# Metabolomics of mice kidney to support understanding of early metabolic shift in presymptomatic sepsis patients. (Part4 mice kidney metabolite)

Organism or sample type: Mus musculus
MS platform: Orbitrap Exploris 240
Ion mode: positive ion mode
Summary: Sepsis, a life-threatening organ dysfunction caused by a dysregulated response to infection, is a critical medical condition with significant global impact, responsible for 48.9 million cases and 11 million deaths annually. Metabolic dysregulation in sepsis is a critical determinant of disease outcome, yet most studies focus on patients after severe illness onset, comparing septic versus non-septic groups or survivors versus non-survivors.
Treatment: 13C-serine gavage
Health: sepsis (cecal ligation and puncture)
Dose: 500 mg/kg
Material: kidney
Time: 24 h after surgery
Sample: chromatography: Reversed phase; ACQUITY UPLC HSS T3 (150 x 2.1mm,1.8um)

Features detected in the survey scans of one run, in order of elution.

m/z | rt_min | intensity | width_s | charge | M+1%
149.045 | 8.93 | 3.0e5 | 3 | - | -
163.060 | 8.93 | 2.6e5 | 3 | - | -
181.071 | 8.93 | 2.5e5 | 3 | - | -
224.063 | 8.93 | 2.1e5 | 3 | - | -
281.051 | 8.93 | 1.9e5 | 3 | - | -
406.138 | 8.93 | 1.6e5 | 3 | - | -
222.183 | 8.94 | 1.3e6 | 3 | 1 | 18
330.210 | 8.94 | 1.9e5 | 8 | - | -
361.327 | 8.95 | 1.5e5 | 10 | - | -
310.201 | 8.96 | 1.8e5 | 3 | - | -
233.211 | 8.97 | 5.2e5 | 3 | - | -
317.115 | 8.97 | 4.8e5 | 3 | - | -
181.049 | 8.97 | 4.6e5 | 3 | - | -
359.291 | 8.97 | 2.6e5 | 4 | - | -
194.116 | 8.99 | 1.5e5 | 12 | - | -
129.055 | 9.00 | 3.9e5 | 4 | - | -
332.331 | 9.00 | 2.7e5 | 3 | - | -
698.264 | 9.00 | 2.6e5 | 11 | - | -
217.143 | 9.00 | 2.5e5 | 9 | - | -
399.235 | 9.01 | 7.3e5 | 3 | - | -
277.237 | 9.01 | 3.0e5 | 3 | - | -
309.204 | 9.01 | 1.6e5 | 11 | - | -
359.243 | 9.02 | 3.2e5 | 3 | - | -
271.227 | 9.03 | 1.3e6 | 5 | 1 | 19
226.141 | 9.03 | 1.6e5 | 11 | - | -
281.247 | 9.03 | 1.4e5 | 12 | - | -
285.242 | 9.04 | 8.2e5 | 5 | 1 | 17
275.258 | 9.04 | 7.5e5 | 3 | - | -
292.285 | 9.04 | 5.8e5 | 4 | - | -
264.873 | 9.04 | 2.3e5 | 86 | - | -
293.209 | 9.04 | 2.2e5 | 4 | - | -
275.222 | 9.05 | 7.2e5 | 4 | - | -
355.215 | 9.05 | 3.1e5 | 3 | - | -
183.174 | 9.05 | 2.3e5 | 3 | - | -
251.000 | 9.05 | 1.7e5 | 13 | - | -
415.248 | 9.06 | 3.5e5 | 5 | - | -
659.482 | 9.06 | 2.6e5 | 12 | 2 | 65
231.159 | 9.06 | 1.9e5 | 19 | - | -
141.102 | 9.06 | 1.8e5 | 21 | - | -
719.492 | 9.07 | 6.1e5 | 4 | - | -
392.281 | 9.07 | 6.1e5 | 5 | - | -
406.297 | 9.07 | 2.6e5 | 4 | - | -
727.481 | 9.07 | 2.4e5 | 3 | - | -
304.248 | 9.07 | 2.4e5 | 25 | - | -
450.825 | 9.07 | 2.0e5 | 18 | - | -
251.047 | 9.07 | 1.9e5 | 75 | - | -
226.952 | 9.07 | 1.7e5 | 16 | - | -
397.237 | 9.08 | 5.6e5 | 7 | - | -
357.245 | 9.08 | 4.6e5 | 5 | - | -
375.255 | 9.08 | 2.7e5 | 4 | - | -
786.814 | 9.08 | 1.9e5 | 5 | - | -
396.240 | 9.08 | 1.5e5 | 4 | - | -
675.748 | 9.09 | 3.4e5 | 4 | - | -
748.824 | 9.09 | 3.0e5 | 5 | - | -
411.253 | 9.09 | 1.6e5 | 3 | - | -
321.167 | 9.11 | 6.1e5 | 3 | - | -
835.626 | 9.11 | 5.3e5 | 16 | - | -
790.424 | 9.11 | 4.2e5 | 5 | - | -
945.641 | 9.11 | 2.6e5 | 7 | - | -
200.201 | 9.12 | 1.3e6 | 5 | - | -
297.082 | 9.12 | 5.2e5 | 5 | - | -
837.265 | 9.12 | 2.6e5 | 7 | - | -
167.091 | 9.12 | 2.0e5 | 8 | - | -
100.076 | 9.12 | 1.6e5 | 20 | - | -
421.323 | 9.14 | 7.9e5 | 4 | - | -
363.320 | 9.14 | 7.6e5 | 3 | - | -
834.685 | 9.14 | 3.8e5 | 5 | - | -
163.112 | 9.14 | 2.4e5 | 7 | - | -
793.028 | 9.14 | 1.8e5 | 5 | - | -
946.776 | 9.15 | 2.9e5 | 7 | - | -
886.852 | 9.15 | 2.6e5 | 7 | - | -
708.583 | 9.15 | 2.4e5 | 4 | - | -
886.605 | 9.16 | 5.9e5 | 11 | 1 | 46
423.242 | 9.16 | 5.8e5 | 4 | - | -
710.585 | 9.16 | 3.5e5 | 3 | - | -
467.205 | 9.16 | 3.0e5 | 3 | - | -
421.223 | 9.17 | 1.3e6 | 3 | - | -
416.268 | 9.17 | 1.1e6 | 4 | - | -
319.284 | 9.17 | 9.9e5 | 4 | - | -
747.721 | 9.17 | 8.7e5 | 9 | - | -
459.179 | 9.17 | 8.4e5 | 4 | - | -
247.227 | 9.17 | 7.6e5 | 8 | - | -
675.700 | 9.17 | 6.9e5 | 7 | 1 | 34
713.030 | 9.17 | 5.1e5 | 9 | - | -
748.557 | 9.17 | 4.2e5 | 6 | - | -
746.984 | 9.17 | 3.8e5 | 12 | - | -
712.230 | 9.17 | 3.7e5 | 4 | - | -
445.223 | 9.17 | 2.4e5 | 3 | - | -
750.873 | 9.17 | 2.3e5 | 5 | - | -
71.085 | 9.17 | 1.8e5 | 5 | - | -
194.115 | 9.17 | 1.8e5 | 7 | - | -
788.316 | 9.18 | 9.3e5 | 11 | - | -
749.295 | 9.18 | 6.8e5 | 12 | - | -
886.731 | 9.18 | 4.3e5 | 5 | - | -
835.216 | 9.18 | 4.1e5 | 9 | - | -
836.802 | 9.18 | 2.1e5 | 6 | - | -
528.411 | 9.18 | 2.1e5 | 7 | - | -
792.255 | 9.18 | 2.0e5 | 4 | - | -
788.261 | 9.19 | 1.2e6 | 14 | - | -
835.687 | 9.19 | 5.3e5 | 13 | - | -
326.378 | 9.19 | 4.1e5 | 3 | - | -
750.716 | 9.19 | 3.9e5 | 16 | - | -
711.282 | 9.19 | 3.8e5 | 4 | - | -
836.861 | 9.19 | 3.5e5 | 9 | - | -
787.201 | 9.19 | 3.4e5 | 7 | - | -
708.387 | 9.19 | 3.0e5 | 7 | - | -
792.090 | 9.19 | 2.9e5 | 7 | - | -
698.264 | 9.19 | 2.8e5 | 7 | - | -
484.385 | 9.19 | 2.3e5 | 6 | - | -
708.482 | 9.19 | 2.1e5 | 7 | - | -
685.436 | 9.19 | 2.1e5 | 6 | - | -
708.433 | 9.19 | 2.0e5 | 5 | - | -
886.292 | 9.20 | 1.4e6 | 10 | - | -
291.253 | 9.20 | 1.2e6 | 8 | - | -
675.605 | 9.20 | 1.2e6 | 3 | 1 | 46
675.510 | 9.20 | 1.1e6 | 3 | - | -
749.402 | 9.20 | 8.8e5 | 4 | - | -
352.306 | 9.20 | 5.7e5 | 8 | - | -
749.506 | 9.20 | 5.5e5 | 5 | 1 | 56
308.280 | 9.20 | 5.4e5 | 7 | - | -
709.686 | 9.20 | 4.9e5 | 4 | - | -
710.635 | 9.20 | 4.9e5 | 7 | - | -
710.435 | 9.20 | 4.5e5 | 14 | - | -
787.650 | 9.20 | 3.3e5 | 7 | - | -
887.978 | 9.20 | 3.3e5 | 7 | - | -
440.358 | 9.20 | 2.8e5 | 7 | - | -
746.352 | 9.21 | 1.3e6 | 9 | - | -
886.229 | 9.21 | 9.5e5 | 9 | - | -
675.557 | 9.21 | 9.0e5 | 11 | - | -
675.653 | 9.21 | 8.9e5 | 10 | - | -
789.092 | 9.21 | 8.0e5 | 6 | 3 | 102
834.040 | 9.21 | 7.9e5 | 11 | - | -
675.463 | 9.21 | 7.8e5 | 6 | - | -
747.562 | 9.21 | 7.6e5 | 13 | - | -
747.614 | 9.21 | 7.3e5 | 8 | - | -
835.569 | 9.21 | 6.9e5 | 7 | - | -
791.033 | 9.21 | 6.2e5 | 11 | - | -
709.034 | 9.21 | 5.4e5 | 15 | - | -
335.279 | 9.21 | 5.1e5 | 8 | - | -
745.826 | 9.21 | 5.0e5 | 7 | - | -
255.232 | 9.21 | 3.6e5 | 14 | - | -
396.332 | 9.21 | 3.5e5 | 9 | - | -
273.185 | 9.23 | 1.3e6 | 4 | - | -
886.543 | 9.23 | 1.0e6 | 11 | - | -
709.085 | 9.23 | 8.8e5 | 13 | - | -
746.932 | 9.23 | 7.3e5 | 9 | - | -
675.844 | 9.23 | 4.7e5 | 5 | - | -
887.418 | 9.23 | 4.5e5 | 3 | - | -
711.435 | 9.23 | 4.1e5 | 8 | - | -
748.090 | 9.23 | 3.9e5 | 6 | - | -
946.975 | 9.23 | 2.6e5 | 9 | - | -
709.536 | 9.24 | 9.6e5 | 14 | - | -
945.309 | 9.24 | 8.8e5 | 7 | - | -
886.167 | 9.24 | 7.8e5 | 9 | 2 | 93
749.612 | 9.24 | 7.6e5 | 7 | 1 | 48
711.982 | 9.24 | 6.8e5 | 11 | - | -
747.930 | 9.24 | 6.1e5 | 8 | - | -
787.091 | 9.24 | 4.5e5 | 6 | - | -
789.482 | 9.24 | 4.2e5 | 8 | 1 | 81
836.921 | 9.24 | 3.7e5 | 5 | - | -
300.290 | 9.24 | 3.6e5 | 3 | - | -
678.221 | 9.24 | 3.5e5 | 5 | - | -
889.848 | 9.24 | 2.8e5 | 4 | - | -
889.663 | 9.24 | 2.3e5 | 9 | - | -
394.280 | 9.25 | 1.3e6 | 5 | - | -
945.442 | 9.25 | 8.5e5 | 11 | - | -
712.131 | 9.25 | 6.8e5 | 10 | - | -
712.031 | 9.25 | 5.9e5 | 9 | - | -
747.038 | 9.25 | 5.3e5 | 7 | - | -
745.773 | 9.25 | 4.8e5 | 7 | - | -
789.922 | 9.25 | 4.6e5 | 9 | - | -
837.447 | 9.25 | 4.6e5 | 9 | - | -
743.037 | 9.25 | 4.0e5 | 5 | - | -
781.991 | 9.25 | 3.8e5 | 3 | - | -
503.205 | 9.25 | 3.6e5 | 3 | - | -
674.893 | 9.25 | 2.6e5 | 7 | - | -
465.249 | 9.26 | 1.4e6 | 3 | - | -
834.513 | 9.26 | 1.3e6 | 3 | 1 | 61
886.353 | 9.26 | 1.2e6 | 5 | - | -
746.827 | 9.26 | 1.2e6 | 11 | - | -
487.231 | 9.26 | 1.1e6 | 4 | - | -
675.747 | 9.26 | 1.1e6 | 3 | - | -
945.378 | 9.26 | 9.3e5 | 7 | - | -
746.300 | 9.26 | 9.1e5 | 4 | - | -
749.454 | 9.26 | 8.1e5 | 11 | 1 | 52
945.509 | 9.26 | 8.1e5 | 5 | - | -
711.881 | 9.26 | 7.8e5 | 4 | - | -
834.626 | 9.26 | 7.7e5 | 11 | - | -
789.258 | 9.26 | 7.6e5 | 13 | - | -
363.311 | 9.26 | 7.4e5 | 4 | - | -
791.089 | 9.26 | 7.2e5 | 7 | - | -
837.505 | 9.26 | 7.1e5 | 7 | - | -
790.978 | 9.26 | 6.6e5 | 7 | - | -
788.370 | 9.26 | 6.5e5 | 7 | 2 | 51
709.585 | 9.26 | 6.3e5 | 17 | - | -
749.243 | 9.26 | 6.3e5 | 7 | - | -
109.101 | 9.26 | 5.9e5 | 5 | - | -
675.796 | 9.26 | 5.7e5 | 4 | - | -
709.636 | 9.26 | 5.4e5 | 10 | - | -
887.666 | 9.26 | 5.0e5 | 12 | - | -
